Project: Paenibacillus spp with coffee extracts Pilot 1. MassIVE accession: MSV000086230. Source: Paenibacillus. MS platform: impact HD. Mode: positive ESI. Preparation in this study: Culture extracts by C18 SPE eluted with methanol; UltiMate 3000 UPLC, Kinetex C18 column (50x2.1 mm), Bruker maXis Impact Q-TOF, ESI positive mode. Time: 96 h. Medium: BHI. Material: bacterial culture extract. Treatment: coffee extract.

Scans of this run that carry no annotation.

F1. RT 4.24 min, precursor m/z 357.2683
m_z: [81.0281, 91.0145, 93.0310, 95.0461, 98.9365, 105.0338, 107.0488, 109.0661, 119.0512, 121.0667, 133.0692, 135.0849, 145.0718, 147.0874, 149.1020, 161.1045, 162.1103, 173.1050, 175.1214, 177.0999, 185.1077, 187.1214, 201.1400, 203.1197, 215.1576, 221.1332, 275.1857, 357.2671]
i: [26, 19, 14, 35, 22, 36, 59, 33, 60, 47, 60, 70, 24, 49, 34, 100, 20, 19, 43, 16, 17, 15, 30, 18, 31, 25, 14, 43]

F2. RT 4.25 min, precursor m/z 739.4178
m_z: [70.0202, 86.0557, 120.0440, 129.0713, 136.0441, 183.1229, 195.0789, 211.1216, 226.0995, 229.1339, 230.1369, 233.1103, 244.1149, 270.0544, 273.1172, 301.1163, 385.1071, 398.1752, 411.1834, 439.2831, 449.2531, 513.2073, 541.2761, 622.0230, 622.3792, 735.4635, 736.4698, 737.4733]
i: [4, 11, 5, 4, 4, 19, 3, 9, 5, 100, 6, 5, 5, 4, 20, 22, 3, 17, 4, 7, 4, 3, 4, 4, 4, 6, 17, 7]

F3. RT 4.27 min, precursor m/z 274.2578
m_z: [88.0350, 98.9377, 104.0356, 105.0333, 106.0484, 110.0337, 117.0348, 141.0378, 143.0456, 153.0426, 155.0542, 181.0701, 185.0718, 191.0616, 216.0780, 218.0823, 230.2368, 256.2458, 274.2574]
i: [13, 19, 4, 6, 5, 6, 5, 4, 4, 4, 6, 4, 4, 11, 5, 5, 4, 19, 100]

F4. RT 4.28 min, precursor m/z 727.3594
m_z: [70.0205, 86.0558, 116.0358, 129.0716, 136.0455, 173.1026, 183.1238, 184.1272, 211.1219, 212.1270, 229.1329, 261.0584, 279.0705, 307.0688, 326.1949, 333.1536, 334.1638, 337.2235, 344.1703, 374.1502, 375.1550, 394.2147, 402.1469, 403.1494, 412.2406, 455.2567, 499.2087, 500.2103]
i: [3, 3, 5, 3, 2, 2, 35, 7, 39, 6, 8, 5, 3, 11, 18, 5, 3, 2, 2, 100, 30, 2, 36, 8, 4, 2, 5, 3]

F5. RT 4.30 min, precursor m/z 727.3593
m_z: [72.0371, 86.0551, 116.0356, 120.0460, 129.0692, 136.0434, 183.1236, 184.1249, 197.1046, 211.1211, 212.1248, 229.1353, 246.0860, 261.0579, 279.0698, 307.0692, 326.1937, 327.1971, 345.1789, 374.1508, 375.1541, 376.1598, 384.2449, 394.2245, 402.1465, 403.1505, 412.2354, 499.2069]
i: [2, 3, 5, 3, 3, 3, 38, 4, 3, 40, 6, 5, 2, 4, 3, 13, 19, 4, 3, 100, 33, 5, 3, 4, 30, 8, 4, 5]

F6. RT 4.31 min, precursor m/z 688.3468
m_z: [70.0208, 116.0363, 183.1242, 184.1270, 211.1221, 212.1238, 229.1342, 250.0441, 268.0552, 269.0575, 277.1371, 279.0737, 326.1944, 327.1953, 335.1377, 335.2073, 336.1422, 363.1338, 364.1369, 365.1421, 460.1910, 461.1935, 573.2930]
i: [5, 12, 60, 7, 58, 8, 9, 7, 33, 5, 2, 2, 18, 2, 100, 3, 28, 54, 15, 2, 11, 6, 2]

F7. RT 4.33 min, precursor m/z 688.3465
m_z: [70.0209, 86.0553, 116.0353, 183.1233, 184.1253, 211.1215, 212.1237, 229.1343, 230.1354, 250.0433, 268.0559, 269.0586, 277.1414, 279.0676, 326.1934, 327.1967, 335.1378, 335.2057, 336.1414, 337.1439, 356.1624, 363.1342, 364.1389, 460.1906, 461.1963, 573.2790, 685.3649, 686.3887]
i: [7, 3, 12, 64, 6, 49, 9, 15, 3, 9, 33, 3, 3, 3, 20, 4, 100, 4, 19, 4, 3, 60, 16, 11, 4, 3, 6, 4]

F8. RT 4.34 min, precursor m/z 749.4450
m_z: [86.0568, 116.0354, 129.0704, 195.0618, 211.1226, 287.1684, 324.1727, 412.2245, 434.2122, 437.2717, 452.2343, 477.2549, 523.2724, 524.2659, 538.3192, 590.3508, 591.3551, 592.3308, 618.3504, 619.3542, 635.3768, 636.3602, 637.3594, 638.3687, 705.4175, 706.4212, 731.4381, 749.4453]
i: [1, 1, 1, 1, 1, 1, 1, 1, 1, 1, 1, 1, 4, 1, 1, 3, 1, 2, 2, 1, 1, 25, 8, 2, 3, 2, 2, 100]

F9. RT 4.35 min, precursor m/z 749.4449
m_z: [116.0330, 120.0472, 129.0689, 156.0508, 195.0675, 229.1324, 244.1105, 287.1685, 335.2021, 398.2356, 437.1891, 437.2677, 477.2663, 523.2721, 524.2767, 538.3210, 590.3490, 591.3600, 592.3247, 618.3493, 635.3726, 636.3605, 637.3605, 638.3580, 705.4204, 706.4228, 731.4437, 749.4451]
i: [1, 1, 1, 1, 1, 1, 1, 1, 1, 1, 1, 1, 2, 4, 1, 1, 4, 1, 2, 2, 1, 26, 9, 1, 2, 1, 2, 100]

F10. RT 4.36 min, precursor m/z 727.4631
m_z: [72.0363, 74.0171, 86.0571, 116.0371, 136.0425, 157.1059, 183.1245, 185.1047, 211.1225, 295.1499, 296.1571, 307.0743, 313.1636, 326.1930, 335.2079, 374.1507, 375.1501, 384.2392, 394.2252, 395.2248, 398.2330, 399.2360, 402.1488, 412.2363, 413.2410, 416.2100, 483.2768, 484.2809]
i: [14, 8, 14, 7, 11, 18, 18, 12, 39, 44, 9, 7, 43, 14, 11, 57, 15, 9, 74, 19, 100, 23, 34, 91, 28, 7, 79, 22]

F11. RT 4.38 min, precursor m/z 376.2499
m_z: [125.0375, 126.0214, 191.0941, 208.1221, 209.1057, 210.0928, 210.1084, 218.1075, 219.0932, 274.1739, 275.1593, 276.1614, 292.1870, 293.1719, 294.1743, 302.1718, 303.1740, 343.2129, 358.2379, 359.2394, 376.2495]
i: [4, 3, 1, 7, 24, 2, 3, 11, 3, 2, 15, 3, 32, 18, 3, 39, 6, 1, 3, 1, 100]

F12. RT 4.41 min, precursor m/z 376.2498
m_z: [125.0372, 126.0212, 191.0933, 208.1224, 209.1060, 210.1079, 218.1073, 219.0907, 274.1762, 275.1591, 276.1622, 292.1873, 293.1712, 294.1747, 302.1716, 303.1754, 304.1810, 343.2131, 358.2383, 376.2496]
i: [4, 3, 1, 7, 25, 3, 10, 3, 1, 14, 3, 35, 21, 3, 39, 8, 1, 1, 3, 100]

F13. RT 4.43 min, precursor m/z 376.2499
m_z: [98.9361, 112.0525, 125.0364, 126.0213, 188.0462, 191.0934, 208.1223, 209.1068, 210.0969, 211.1243, 218.1068, 219.0956, 233.0530, 252.9533, 260.1342, 274.1758, 274.9635, 275.1581, 276.1629, 292.1874, 292.9720, 293.1713, 294.1757, 302.1718, 303.1736, 343.2122, 358.2384, 376.2499]
i: [2, 2, 5, 4, 2, 3, 7, 23, 3, 2, 11, 4, 1, 2, 1, 2, 1, 19, 6, 37, 2, 22, 2, 40, 6, 2, 4, 100]

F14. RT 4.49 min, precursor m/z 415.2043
m_z: [70.0217, 91.0136, 107.0496, 110.0325, 119.0509, 120.0543, 133.0327, 135.0490, 241.0911, 259.1035, 335.1810, 353.1890, 371.2004]
i: [2, 3, 10, 2, 100, 7, 2, 15, 5, 7, 2, 5, 9]

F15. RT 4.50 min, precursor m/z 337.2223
m_z: [70.0223, 72.0397, 91.0164, 95.0094, 98.9377, 105.0304, 110.0354, 116.9519, 120.0468, 130.0320, 145.0358, 173.0344, 246.1077, 247.0935, 259.1032, 292.1196, 292.9718, 337.2226]
i: [5, 3, 4, 4, 8, 4, 9, 6, 5, 4, 6, 7, 3, 4, 5, 14, 7, 100]

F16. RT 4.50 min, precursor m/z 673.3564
m_z: [116.0412, 119.0499, 120.0471, 136.0441, 195.0561, 280.0806, 307.1776, 337.2200, 338.2275, 341.1908, 342.8995, 357.1889, 359.2087, 360.2039, 371.1556, 371.1983, 372.1538, 375.1985, 437.1865, 438.1827, 571.2842, 673.3564]
i: [3, 4, 7, 3, 3, 3, 4, 20, 4, 3, 3, 3, 37, 6, 6, 3, 4, 4, 16, 4, 4, 100]

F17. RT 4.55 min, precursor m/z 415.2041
m_z: [70.0210, 86.0561, 91.0149, 107.0486, 108.0509, 110.0350, 119.0511, 120.0542, 133.0369, 135.0492, 154.1298, 155.0541, 210.1998, 223.0755, 241.0523, 241.0924, 259.0681, 259.1040, 260.1101, 277.0757, 299.2190, 335.1790, 353.1878, 354.1928, 359.2038, 371.1989, 372.2032, 413.2774]
i: [4, 2, 6, 10, 3, 7, 100, 8, 2, 13, 4, 2, 11, 4, 5, 7, 7, 17, 2, 6, 3, 4, 29, 5, 3, 22, 2, 3]

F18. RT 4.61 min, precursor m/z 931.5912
m_z: [86.0541, 155.0511, 181.0580, 223.0895, 224.0930, 280.1119, 302.1400, 325.2010, 326.2044, 371.1983, 377.1711, 378.1750, 394.2586, 410.2952, 438.2922, 439.2903, 490.2589, 491.2671, 551.3785, 772.5173, 800.4938, 818.5064, 819.4993, 913.5733, 928.5788, 929.5567, 929.6077, 931.5898]
i: [2, 3, 1, 1, 1, 1, 2, 7, 2, 1, 10, 5, 1, 1, 3, 5, 1, 1, 2, 1, 1, 4, 2, 1, 1, 1, 1, 100]

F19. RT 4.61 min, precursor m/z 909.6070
m_z: [154.0927, 182.0915, 183.0940, 201.1029, 245.1695, 267.1887, 272.1450, 295.1866, 296.1902, 297.1862, 366.2621, 367.2660, 371.2198, 394.2632, 395.2641, 477.3021, 478.3050, 479.3133, 495.3131, 496.3195, 576.3741, 577.3793, 578.3850, 594.3845, 595.3911, 665.4255, 666.4288, 778.5106]
i: [11, 59, 10, 6, 5, 6, 11, 73, 14, 4, 8, 4, 5, 51, 15, 85, 18, 4, 40, 12, 100, 39, 8, 24, 14, 56, 27, 13]

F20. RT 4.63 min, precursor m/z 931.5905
m_z: [86.0549, 120.0448, 155.0524, 195.0652, 223.0820, 280.1080, 325.2013, 326.2006, 377.1737, 378.1764, 379.1721, 438.2893, 439.2914, 440.2982, 490.2600, 491.2651, 552.3821, 818.5025, 819.5172, 887.5355, 889.5648, 927.5471, 928.5751, 929.5636, 931.5874]
i: [1, 1, 3, 1, 1, 1, 4, 4, 9, 3, 1, 6, 2, 1, 1, 1, 1, 4, 4, 1, 1, 1, 1, 1, 100]

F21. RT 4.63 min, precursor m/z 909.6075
m_z: [154.0938, 182.0922, 183.0966, 195.0640, 201.0997, 267.1901, 272.1487, 295.1877, 296.1908, 366.2650, 371.2192, 385.2375, 394.2604, 395.2639, 396.2651, 477.3020, 478.3050, 495.3138, 496.3177, 576.3738, 577.3779, 594.3855, 595.3862, 665.4242, 666.4266, 667.4246, 778.4986, 779.5220]
i: [15, 69, 6, 5, 11, 10, 9, 100, 17, 10, 7, 7, 74, 15, 5, 79, 31, 45, 17, 100, 44, 32, 12, 91, 27, 11, 7, 9]

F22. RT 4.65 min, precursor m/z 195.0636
m_z: [69.0008, 83.0192, 109.0028, 110.0352, 123.0085, 138.0346, 139.0378, 195.0626]
i: [4, 10, 6, 30, 16, 100, 5, 23]

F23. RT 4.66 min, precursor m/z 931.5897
m_z: [70.0246, 86.0556, 155.0566, 205.0733, 280.1112, 297.2000, 302.1334, 303.1421, 325.1978, 326.2065, 377.1742, 378.1712, 379.1728, 438.2875, 439.2941, 490.2567, 551.3860, 552.3830, 772.4866, 818.5054, 819.5155, 927.5663, 928.5614, 931.5892]
i: [2, 6, 3, 2, 2, 2, 3, 2, 8, 5, 19, 7, 2, 15, 7, 1, 2, 2, 2, 7, 2, 2, 3, 100]

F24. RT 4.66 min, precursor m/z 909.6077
m_z: [154.0927, 182.0918, 183.0943, 201.1034, 245.1699, 267.1920, 281.1667, 282.1649, 295.1859, 296.1879, 366.2648, 371.2180, 394.2621, 395.2649, 477.3036, 478.3032, 479.3139, 491.2816, 495.3096, 496.3170, 576.3754, 577.3735, 578.3818, 594.3879, 665.4285, 666.4299, 778.5120, 779.5173]
i: [14, 63, 9, 7, 5, 11, 6, 7, 78, 15, 20, 11, 68, 8, 73, 21, 7, 5, 39, 13, 100, 35, 8, 18, 58, 23, 10, 9]

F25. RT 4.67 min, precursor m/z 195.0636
m_z: [68.9999, 83.0192, 98.0223, 109.0033, 110.0351, 123.0088, 132.9279, 138.0349, 139.0371, 154.0441, 195.0634]
i: [2, 9, 2, 7, 34, 21, 2, 100, 6, 3, 25]

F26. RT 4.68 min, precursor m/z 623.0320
m_z: [125.9574, 245.9176, 269.9220, 274.9157, 287.9331, 289.9278, 290.9117, 291.9225, 329.9467, 331.9413, 333.9351, 349.9531, 351.9476, 353.9448, 373.9549, 393.9622, 395.9583, 413.9686, 415.9647, 455.9817, 457.9760, 475.9889, 477.9852, 540.0032, 541.0070, 558.0141, 559.0171, 623.0320]
i: [5, 4, 6, 4, 4, 9, 4, 5, 6, 13, 4, 4, 9, 5, 5, 24, 5, 17, 15, 21, 7, 26, 39, 100, 8, 32, 4, 83]

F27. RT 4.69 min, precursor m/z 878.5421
m_z: [130.9729, 731.4863, 732.4753, 876.4660, 878.5414]
i: [4, 7, 6, 4, 100]

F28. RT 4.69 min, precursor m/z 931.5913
m_z: [155.0543, 302.1309, 325.2011, 326.2003, 377.1717, 378.1675, 438.2874, 439.2884, 491.2636, 800.5065, 927.5536, 928.5647, 931.5891]
i: [10, 8, 14, 10, 29, 7, 9, 5, 4, 5, 18, 23, 100]

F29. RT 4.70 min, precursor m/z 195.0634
m_z: [69.0001, 83.0191, 109.0041, 110.0349, 123.0090, 132.9265, 138.0345, 139.0385, 154.0452, 195.0629]
i: [2, 8, 4, 25, 19, 2, 100, 4, 2, 24]

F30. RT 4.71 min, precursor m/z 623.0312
m_z: [125.9583, 269.9195, 289.9268, 290.9130, 291.9225, 331.9408, 333.9355, 351.9497, 352.9347, 353.9433, 393.9615, 395.9567, 413.9693, 415.9650, 455.9816, 457.9785, 475.9883, 477.9846, 478.9838, 540.0032, 541.0068, 558.0148, 623.0316]
i: [3, 5, 9, 4, 4, 13, 4, 8, 4, 4, 24, 4, 14, 11, 20, 6, 24, 39, 4, 100, 11, 35, 85]
